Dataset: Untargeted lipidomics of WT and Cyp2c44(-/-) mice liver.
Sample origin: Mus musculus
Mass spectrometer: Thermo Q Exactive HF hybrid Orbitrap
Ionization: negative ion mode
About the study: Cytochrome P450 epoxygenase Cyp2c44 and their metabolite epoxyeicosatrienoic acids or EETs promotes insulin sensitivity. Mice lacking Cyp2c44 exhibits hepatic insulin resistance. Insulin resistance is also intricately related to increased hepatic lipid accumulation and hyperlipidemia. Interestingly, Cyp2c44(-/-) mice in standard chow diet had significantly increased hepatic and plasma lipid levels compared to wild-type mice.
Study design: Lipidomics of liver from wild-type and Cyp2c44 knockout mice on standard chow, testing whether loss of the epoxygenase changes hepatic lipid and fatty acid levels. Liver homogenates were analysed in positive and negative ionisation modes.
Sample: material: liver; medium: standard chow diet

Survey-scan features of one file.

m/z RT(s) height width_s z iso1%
1509.324 564 1.2e6 3 - -
831.821 564 4.9e5 7 1 55
718.637 564 3.0e5 5 - -
865.999 564 2.8e5 5 - -
624.595 564 1.7e5 5 - -
698.630 565 1.7e6 6 1 37
646.610 565 1.7e6 5 1 44
760.609 565 1.5e6 5 1 52
771.639 565 1.4e6 6 1 39
709.609 565 7.6e5 5 - -
654.605 565 3.6e5 3 - -
300.963 565 3.4e5 10 - -
736.646 565 1.9e5 5 - -
901.712 565 1.2e5 8 - -
928.875 565 1.1e5 8 - -
1290.219 566 1.5e6 3 - -
734.592 566 1.1e6 6 - -
670.582 566 7.1e5 5 1 40
887.844 566 5.7e5 8 - -
1394.922 566 2.6e5 3 - -
736.602 566 1.8e5 5 - -
214.969 566 1.8e5 8 - -
231.932 566 1.6e5 6 - -
1469.951 567 1.5e6 6 1 100
1030.785 567 1.4e6 6 1 78
1004.770 567 1.3e6 5 1 61
1419.936 567 1.1e6 5 1 78
757.745 567 4.6e5 6 1 66
1443.935 567 3.0e5 6 1 80
814.633 567 1.5e5 5 - -
285.135 567 1.0e5 7 - -
1545.982 568 1.6e6 5 1 101
1521.981 568 1.5e6 5 1 88
803.787 568 1.0e6 5 1 57
747.480 568 6.8e5 5 1 62
805.764 568 6.7e5 8 - -
745.745 568 5.5e5 8 1 47
1573.001 568 4.5e5 5 - -
1519.964 568 3.2e5 8 1 96
915.876 568 2.9e5 7 1 77
